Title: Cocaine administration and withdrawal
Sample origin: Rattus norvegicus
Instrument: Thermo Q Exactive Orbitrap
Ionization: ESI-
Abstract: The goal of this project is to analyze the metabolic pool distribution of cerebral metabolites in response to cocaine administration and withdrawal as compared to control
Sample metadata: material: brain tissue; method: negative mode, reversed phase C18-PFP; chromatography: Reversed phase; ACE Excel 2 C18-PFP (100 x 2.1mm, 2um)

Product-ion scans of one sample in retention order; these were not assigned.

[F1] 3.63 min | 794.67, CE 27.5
742.44 6
776.63 16
785.73 100
786.52 11

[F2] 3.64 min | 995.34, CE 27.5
689.27 9
719.28 28
749.27 29
750.46 10
935.14 9
950.76 27
951.42 12
954.84 12
964.16 55
964.92 18
971.29 17
972.18 21
973.16 100
974.06 28
976.81 18
977.61 50
978.71 17
979.92 13

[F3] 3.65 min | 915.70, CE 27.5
897.75 8
898.53 4
906.85 100

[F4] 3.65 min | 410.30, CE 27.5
127.93 24
219.18 11
263.22 48
264.20 6
281.14 44
282.23 4
329.22 6
331.41 29
348.30 5
366.24 5
392.23 100
393.23 17

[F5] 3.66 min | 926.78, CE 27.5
814.11 5
853.72 7
908.58 4
909.36 5
917.72 100
918.60 11

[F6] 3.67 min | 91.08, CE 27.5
58.97 4
71.04 7
88.87 2
90.89 100

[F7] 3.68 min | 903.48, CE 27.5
397.24 19
454.32 15
470.35 16
505.32 23
562.36 31
563.34 12
585.35 13
619.32 48
620.28 13
624.26 12
641.33 12
732.41 27
733.47 15
754.39 35
755.48 25
789.53 18
885.39 100
886.52 33

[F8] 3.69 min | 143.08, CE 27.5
99.02 1
125.01 2
143.02 100

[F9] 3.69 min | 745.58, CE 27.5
344.14 27
471.20 25
656.48 31
657.39 24
672.99 23
682.32 43
684.38 21
686.38 47
702.27 33
712.23 50
715.77 21
722.34 72
726.04 26
727.26 100
728.03 36
729.52 69
733.27 54
734.88 42

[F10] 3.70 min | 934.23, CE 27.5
591.33 7
646.49 5
674.62 9
681.72 26
701.82 5
708.99 10
710.18 100
711.14 11
758.58 7
767.61 9
834.25 8
863.45 5
872.73 7
902.62 9
910.46 6
912.67 5
924.70 24
925.49 6

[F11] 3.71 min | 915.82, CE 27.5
720.90 5
892.16 9
893.13 15
893.94 14
897.11 11
898.05 11
898.67 7
906.50 100
907.24 81
908.16 8

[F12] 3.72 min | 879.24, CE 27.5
482.37 10
620.00 5
627.06 17
646.74 6
655.66 100
656.59 10
704.22 10
713.10 8
750.82 6
768.84 5
779.48 6
841.72 8
861.19 5
861.92 4
870.05 17

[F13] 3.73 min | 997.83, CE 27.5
710.08 5
719.46 6
738.77 8
745.64 31
746.60 6
765.32 6
774.13 100
775.13 19
822.60 6
832.01 10
897.74 7
960.52 6
974.80 4
979.48 5
980.35 6
988.84 12

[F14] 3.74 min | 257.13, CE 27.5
195.10 51
196.21 7
239.19 100
240.27 13

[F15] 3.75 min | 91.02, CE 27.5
58.96 6
60.91 1
70.98 8
89.00 5
90.85 100

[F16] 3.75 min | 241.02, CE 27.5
197.39 7
198.02 100
199.12 17

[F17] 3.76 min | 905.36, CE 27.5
591.40 13
646.12 25
673.23 11
674.66 12
681.63 71
682.45 14
709.86 100
710.48 34
711.09 32
767.44 16
785.43 12
794.39 52
795.09 42
805.05 22
874.11 14
881.36 15
888.45 15
896.29 15

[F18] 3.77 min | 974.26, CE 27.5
714.38 24
715.17 15
728.40 13
729.41 5
743.12 18
750.10 92
751.01 21
769.70 7
777.86 35
778.70 100
779.63 25
827.24 12
836.15 16
873.67 14
874.58 6
955.73 7
956.71 5
964.61 15

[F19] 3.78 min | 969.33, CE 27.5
710.17 31
711.15 8
719.29 16
738.45 8
739.09 11
745.71 100
746.57 14
765.47 9
773.83 96
774.61 60
822.36 11
823.31 10
831.73 17
869.10 16
869.97 8
950.96 8
951.76 11
960.26 15

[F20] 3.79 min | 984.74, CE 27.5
725.55 14
726.49 9
728.51 4
746.78 6
747.69 9
750.40 14
754.04 18
760.86 47
761.64 48
788.59 18
789.71 100
790.55 14
837.90 5
838.76 6
846.91 21
847.60 33
884.62 8
953.51 5

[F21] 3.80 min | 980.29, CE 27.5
670.39 7
720.79 10
721.58 16
741.40 13
742.55 18
749.59 23
750.42 8
756.68 100
757.52 28
784.14 20
785.00 85
785.60 86
786.42 8
833.76 11
842.73 54
843.52 8
880.20 13
971.16 8

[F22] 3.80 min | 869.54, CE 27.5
659.36 5
738.43 100
739.45 36

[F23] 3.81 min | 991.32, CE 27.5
760.60 6
767.39 12
768.21 21
795.14 13
796.10 47
796.99 13
844.65 12
853.75 100
854.61 15
878.70 6

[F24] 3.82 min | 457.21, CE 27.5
311.23 7
313.21 17
343.20 22
345.11 100
346.20 20
375.20 52
376.40 17
377.21 86
378.19 20

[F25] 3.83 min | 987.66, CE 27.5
728.60 21
756.15 14
757.18 20
764.21 88
765.19 12
791.31 8
792.61 100
793.54 14
841.19 5
850.39 13
887.71 16
888.58 4
895.20 6
910.18 7
969.68 6
978.47 4

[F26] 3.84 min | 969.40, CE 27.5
648.39 5
710.16 21
710.89 4
719.37 13
720.34 6
736.97 12
745.66 51
746.61 5
764.73 6
773.33 12
774.20 100
775.12 15
822.29 4
869.53 13
923.27 4
951.07 7
952.12 8
960.10 6

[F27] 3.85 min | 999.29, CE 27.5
739.70 28
756.59 10
761.39 8
768.22 16
769.01 9
774.90 68
775.58 62
778.29 17
802.83 46
803.76 100
804.61 33
852.21 7
852.95 7
861.32 44
862.16 20
898.82 16
978.28 26
989.79 10

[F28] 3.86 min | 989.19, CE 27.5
729.15 24
756.40 9
757.38 18
758.23 8
764.38 84
765.16 30
783.76 9
791.84 14
792.86 100
793.71 39
841.50 9
850.61 19
887.84 18
888.71 10
910.78 7
970.73 8
978.84 29
979.56 8

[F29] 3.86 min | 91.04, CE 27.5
59.03 3
70.94 8
88.96 4
90.95 100

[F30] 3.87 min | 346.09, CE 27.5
161.93 100

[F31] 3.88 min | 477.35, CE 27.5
391.25 100
392.36 17
415.35 64
416.27 22
459.24 54
460.34 12

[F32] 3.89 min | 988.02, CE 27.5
728.63 36
756.73 24
757.69 19
764.18 100
765.09 22
783.05 9
783.96 10
791.65 18
792.76 82
793.47 28
841.38 10
843.68 10
850.30 16
887.59 20
888.69 13
910.31 11
969.81 10
978.62 19

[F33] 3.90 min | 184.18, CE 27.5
68.91 10
89.04 49
109.03 6
111.14 9
114.87 6
122.88 10
125.02 8
138.90 100
140.00 10
141.02 19
153.14 5
155.00 6
165.00 57
166.21 9
166.96 11
169.10 5

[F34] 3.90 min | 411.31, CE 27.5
211.16 15
293.96 15
296.31 26
298.28 16
332.20 18
335.31 20
349.18 12
363.64 21
366.38 52
367.21 25
376.89 14
379.20 18
385.16 17
388.60 70
392.19 75
393.10 100
394.20 48
401.88 41

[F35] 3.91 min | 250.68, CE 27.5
78.87 14
96.93 100
205.05 7
206.98 19
232.99 17
234.56 5
235.25 5

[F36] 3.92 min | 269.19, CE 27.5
225.11 100

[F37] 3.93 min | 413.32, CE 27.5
291.13 4
333.22 9
337.33 11
338.17 30
341.12 5
355.15 100
368.23 16
369.10 11
370.21 6
379.35 5
380.21 7
386.55 9
394.11 13
395.28 12
396.05 10
397.11 8

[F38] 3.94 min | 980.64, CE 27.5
721.84 43
742.40 19
743.40 7
749.90 13
750.66 18
756.94 75
757.66 59
776.96 8
784.83 34
785.71 100
786.49 24
834.18 11
834.83 7
843.23 17
880.89 25
903.28 12
962.58 13
971.73 7

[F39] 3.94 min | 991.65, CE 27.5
693.44 5
732.63 18
742.49 6
754.13 9
760.72 11
761.32 14
762.25 6
764.52 16
765.50 5
768.11 100
769.06 12
796.21 90
797.05 59
845.30 13
854.03 36
854.97 24
891.67 11
973.32 6

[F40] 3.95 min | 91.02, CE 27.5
59.00 5
71.05 4
88.86 2
91.02 100

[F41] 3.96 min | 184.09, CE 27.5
68.95 8
88.96 44
101.07 9
109.22 8
121.34 4
124.72 12
136.84 9
138.98 100
140.29 12
141.05 16
153.90 10
155.03 13
165.01 42
166.06 5
166.98 7

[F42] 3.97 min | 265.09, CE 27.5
93.01 14
108.92 100
109.91 6
170.92 5
178.05 7
178.99 6
193.11 8
220.94 24
221.92 5
244.22 4
246.30 25
247.05 6
265.01 6

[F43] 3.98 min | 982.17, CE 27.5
721.60 10
722.21 22
742.63 7
743.49 7
750.19 11
757.34 77
758.08 29
776.90 7
785.33 44
786.11 100
834.37 8
843.53 16
880.92 14
881.72 13
903.75 7
963.06 12
971.47 8
972.21 34

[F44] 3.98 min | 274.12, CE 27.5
200.08 7
230.11 100
231.25 15

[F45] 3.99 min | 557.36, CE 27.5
379.18 100
380.24 15
395.31 34
482.94 4
512.07 12
513.12 20
513.99 5
528.05 6
538.17 10
539.16 20
540.26 13

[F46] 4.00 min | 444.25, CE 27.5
127.92 15
146.03 15
147.04 4
181.12 7
194.02 5
224.98 19
271.06 5
304.02 7
314.23 27
315.27 47
382.28 11
385.12 11
399.27 9
400.24 94
401.21 19
413.40 4
426.10 100
427.10 19

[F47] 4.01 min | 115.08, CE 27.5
70.94 7
97.00 1
114.95 100

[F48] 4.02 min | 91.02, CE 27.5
59.03 5
70.99 6
88.92 5
90.94 100

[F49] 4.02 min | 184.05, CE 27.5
68.72 8
89.05 54
100.99 28
125.01 18
139.07 100
140.04 6
141.04 24
143.00 6
151.04 10
152.04 6
153.03 15
155.27 6
157.09 7
164.23 8
165.06 81
166.03 19
167.15 16
167.84 6

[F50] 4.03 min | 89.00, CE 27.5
87.98 3
89.02 100

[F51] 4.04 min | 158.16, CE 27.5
139.09 1
158.17 100

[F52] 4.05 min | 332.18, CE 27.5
167.21 5
211.02 18
245.09 100
246.19 7

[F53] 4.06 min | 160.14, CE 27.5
159.13 100
160.12 16

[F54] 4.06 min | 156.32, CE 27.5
97.11 1
125.06 1
136.89 1
156.17 100

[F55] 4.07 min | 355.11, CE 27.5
193.05 5
237.18 28
311.22 100

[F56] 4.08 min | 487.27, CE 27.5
166.95 47
188.93 22
232.50 12
323.47 14
324.17 48
387.30 16
405.71 13
412.47 20
413.43 20
441.98 41
442.94 27
444.15 19
456.84 14
459.35 11
465.08 12
466.18 27
469.08 100
470.10 77

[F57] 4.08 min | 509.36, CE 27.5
355.08 4
389.35 32
390.42 7
464.51 4
473.26 15
474.29 5
491.23 100
492.29 32

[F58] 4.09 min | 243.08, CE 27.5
78.88 100
198.23 7
199.12 6
225.15 20

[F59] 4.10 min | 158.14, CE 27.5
157.17 29
158.20 100

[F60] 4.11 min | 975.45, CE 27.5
487.33 100
567.23 36

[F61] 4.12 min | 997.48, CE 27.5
509.26 24
589.24 100

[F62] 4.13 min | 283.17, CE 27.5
221.15 100
222.19 9
265.13 66
266.20 7

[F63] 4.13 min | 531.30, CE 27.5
513.17 100
514.26 28

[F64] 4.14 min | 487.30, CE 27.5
295.17 8
317.12 18
324.12 29
369.87 8
383.13 12
389.37 10
399.34 8
412.23 10
418.25 21
419.86 8
435.74 9
443.28 39
444.37 25
452.03 9
465.46 13
468.26 19
469.28 100
470.36 26

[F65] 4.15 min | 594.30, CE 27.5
496.42 49
497.45 13
514.37 31
515.43 9
575.56 7
576.30 100
577.39 30

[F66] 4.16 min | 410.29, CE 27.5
128.02 21
281.16 90
282.16 15
365.06 5
366.21 15
392.15 100
393.17 23

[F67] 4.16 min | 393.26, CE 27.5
313.27 100
314.23 14

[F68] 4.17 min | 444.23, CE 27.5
127.98 35
145.95 32
271.17 17
314.44 20
315.23 56
316.23 8
354.23 6
382.32 6
400.27 51
401.33 10
426.13 100
427.14 16

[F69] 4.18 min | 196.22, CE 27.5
96.85 100

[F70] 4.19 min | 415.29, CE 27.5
338.24 5
339.33 5
352.36 7
354.25 5
355.12 15
356.23 5
371.12 100
372.18 39
396.24 12
397.27 9
398.07 5

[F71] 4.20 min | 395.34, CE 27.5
313.25 24
314.26 100
315.31 10

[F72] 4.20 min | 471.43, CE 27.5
339.30 11
352.40 34
353.41 7
356.31 29
357.30 6
378.16 4
396.27 100
397.32 26
409.32 40
410.33 11
414.37 9
427.33 49
428.46 11
452.19 5
453.34 53
454.29 12

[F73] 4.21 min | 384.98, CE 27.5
305.11 100
306.24 21

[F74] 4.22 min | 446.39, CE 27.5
127.91 26
145.99 10
273.29 25
274.26 5
317.14 13
401.10 8
402.27 56
403.38 10
427.09 6
428.23 100
429.17 39
